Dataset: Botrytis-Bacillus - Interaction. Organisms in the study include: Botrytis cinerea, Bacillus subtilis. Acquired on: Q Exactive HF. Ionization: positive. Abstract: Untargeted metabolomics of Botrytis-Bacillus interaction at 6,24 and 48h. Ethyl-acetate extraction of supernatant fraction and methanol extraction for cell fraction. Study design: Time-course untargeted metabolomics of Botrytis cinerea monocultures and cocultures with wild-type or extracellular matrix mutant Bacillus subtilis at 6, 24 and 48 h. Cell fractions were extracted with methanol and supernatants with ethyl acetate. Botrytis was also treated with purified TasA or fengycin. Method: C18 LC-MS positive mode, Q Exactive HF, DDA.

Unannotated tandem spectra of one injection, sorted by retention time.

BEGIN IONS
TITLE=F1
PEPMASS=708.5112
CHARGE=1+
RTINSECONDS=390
55.0281 39
57.0706 160
327.0780 213
383.1404 388
439.2031 582
495.2657 999
551.3282 512
607.3907 301
663.4532 72
END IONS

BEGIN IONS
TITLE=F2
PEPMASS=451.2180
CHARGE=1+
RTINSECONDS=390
254.9628 539
268.9778 567
282.9935 539
297.0104 422
299.0255 535
311.0252 468
327.0561 614
355.0880 957
383.1196 999
451.2177 450
END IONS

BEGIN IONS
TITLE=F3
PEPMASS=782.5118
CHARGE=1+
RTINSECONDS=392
57.0706 117
74.0970 999
175.7894 41
177.1270 80
184.0728 71
191.1429 81
219.1375 129
237.1479 111
303.3175 75
320.2153 37
END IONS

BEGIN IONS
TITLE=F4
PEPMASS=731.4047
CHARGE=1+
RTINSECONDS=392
77.7618 51
89.2988 56
115.6264 61
195.0024 151
224.4079 160
495.2645 770
731.4047 999
END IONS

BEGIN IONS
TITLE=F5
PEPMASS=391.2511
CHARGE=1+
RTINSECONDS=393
253.0741 567
255.0533 520
269.0690 543
281.1054 734
285.0639 664
297.1002 874
313.0949 999
323.1525 618
339.1473 623
391.2511 728
END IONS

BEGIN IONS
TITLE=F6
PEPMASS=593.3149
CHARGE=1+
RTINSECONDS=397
98.0621 48
213.7678 60
217.8824 624
228.0451 50
303.3167 73
484.0130 56
551.2689 260
593.3152 999
END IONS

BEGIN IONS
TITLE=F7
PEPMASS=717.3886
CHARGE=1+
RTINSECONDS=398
139.0758 31
439.2004 42
479.2284 72
494.2536 35
495.2638 242
632.3167 67
659.3422 70
661.3265 999
674.3627 59
717.3888 192
END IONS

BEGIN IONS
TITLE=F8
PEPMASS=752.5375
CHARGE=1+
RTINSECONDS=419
57.0706 240
74.0970 999
207.1382 171
395.1371 81
437.1858 171
493.2476 243
549.3108 321
605.3787 394
661.4394 345
679.4461 79
END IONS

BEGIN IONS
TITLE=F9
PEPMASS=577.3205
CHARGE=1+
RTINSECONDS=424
63.9083 57
198.7615 63
407.4666 67
538.4174 61
577.3212 999
END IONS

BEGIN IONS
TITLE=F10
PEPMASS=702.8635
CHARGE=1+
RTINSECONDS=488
90.9771 698
158.9641 690
226.9516 999
283.0418 28
294.9395 34
307.3080 24
362.9258 67
END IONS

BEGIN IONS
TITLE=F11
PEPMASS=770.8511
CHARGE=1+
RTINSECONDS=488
90.9771 593
158.9641 554
226.9514 999
236.9030 20
294.9390 35
362.9250 100
405.9701 21
430.9127 21
606.5958 22
END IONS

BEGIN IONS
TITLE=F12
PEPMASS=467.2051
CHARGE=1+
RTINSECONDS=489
51.9105 43
62.9822 303
198.9648 819
242.9551 355
303.3147 69
303.3486 59
311.0896 488
355.0794 676
467.2051 999
END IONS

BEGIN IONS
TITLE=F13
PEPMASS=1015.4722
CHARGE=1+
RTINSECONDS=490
124.9377 34
164.9301 57
268.9789 39
286.9901 999
290.9619 48
305.0002 47
308.9723 168
326.9814 38
461.2031 59
879.4951 310
END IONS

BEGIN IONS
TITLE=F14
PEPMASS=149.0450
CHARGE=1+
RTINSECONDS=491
73.0475 384
75.0268 452
80.0951 255
91.0579 999
93.0369 492
121.0284 815
128.9459 277
149.0448 523
END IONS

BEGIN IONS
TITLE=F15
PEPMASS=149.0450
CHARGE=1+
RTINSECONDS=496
65.0391 292
73.0474 386
75.0267 197
91.0581 999
93.0370 438
121.0285 565
121.0390 130
127.8666 133
149.0453 458
END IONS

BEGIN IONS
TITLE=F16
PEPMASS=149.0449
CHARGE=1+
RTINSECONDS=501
65.0393 201
73.0472 549
75.0266 296
91.0577 999
93.0366 581
111.0442 187
121.0293 787
121.0383 198
131.9736 165
149.0448 439
END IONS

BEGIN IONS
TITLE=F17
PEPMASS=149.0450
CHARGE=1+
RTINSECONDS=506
65.0395 145
73.0473 443
75.0266 204
91.0580 999
93.0368 342
107.9060 129
115.9704 141
121.0285 488
131.9741 158
149.0449 467
END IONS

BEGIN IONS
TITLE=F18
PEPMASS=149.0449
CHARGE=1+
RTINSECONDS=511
65.0392 369
72.9377 244
73.0473 523
75.0268 227
91.0578 999
93.0370 479
107.9059 322
115.9701 258
121.0287 605
149.0448 527
END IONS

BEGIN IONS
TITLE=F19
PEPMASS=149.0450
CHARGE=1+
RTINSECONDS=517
73.0473 433
75.0268 259
91.0580 999
93.0369 437
107.9060 277
113.9640 241
115.9701 393
121.0285 564
143.9274 258
149.0449 612
END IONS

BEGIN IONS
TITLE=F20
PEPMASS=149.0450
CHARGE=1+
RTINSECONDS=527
73.0473 320
75.0266 234
91.0578 999
93.0370 404
115.9702 359
116.9663 156
121.0287 377
138.9852 133
143.9272 210
149.0446 499
END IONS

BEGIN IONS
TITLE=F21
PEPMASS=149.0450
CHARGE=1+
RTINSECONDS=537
65.0391 157
73.0474 469
75.0267 343
91.0579 999
93.0372 556
107.9065 152
115.9702 337
121.0286 346
121.0392 124
149.0446 517
END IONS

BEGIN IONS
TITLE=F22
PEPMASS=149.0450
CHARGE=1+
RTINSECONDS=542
73.0473 340
75.0268 228
91.0580 999
93.0374 622
107.9063 110
115.9705 254
116.9663 204
121.0287 293
143.9777 114
149.0451 399
END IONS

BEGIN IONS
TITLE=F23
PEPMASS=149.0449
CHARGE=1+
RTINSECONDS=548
73.0475 400
75.0267 269
91.0580 999
93.0374 525
115.9701 261
116.9660 142
121.0291 407
138.9863 119
143.9281 142
149.0446 551
END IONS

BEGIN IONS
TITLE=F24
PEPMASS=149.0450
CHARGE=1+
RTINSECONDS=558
73.0474 492
75.0268 284
91.0579 999
93.0371 454
107.9062 148
115.9700 294
116.9659 168
121.0289 550
139.9824 114
149.0444 698
END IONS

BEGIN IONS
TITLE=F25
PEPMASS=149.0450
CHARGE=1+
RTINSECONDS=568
59.0185 115
73.0472 481
75.0269 267
91.0579 999
93.0373 504
115.9704 193
116.9662 166
121.0287 303
138.9864 155
149.0448 623
END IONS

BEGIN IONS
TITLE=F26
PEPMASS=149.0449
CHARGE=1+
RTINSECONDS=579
73.0475 391
75.0267 240
91.0578 999
93.0373 459
115.9701 142
121.0292 397
121.0387 103
138.9858 92
149.0444 508
END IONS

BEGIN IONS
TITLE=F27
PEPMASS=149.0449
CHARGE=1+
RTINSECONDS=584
65.0394 132
73.0476 477
75.0268 297
91.0578 999
93.0374 556
115.9701 149
116.9664 112
121.0286 353
131.0327 163
149.0448 607
END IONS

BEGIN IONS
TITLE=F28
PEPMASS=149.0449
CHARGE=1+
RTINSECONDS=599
73.0475 451
75.0267 294
91.0579 999
93.0374 393
115.9704 154
121.0288 235
121.0385 72
149.0448 470
END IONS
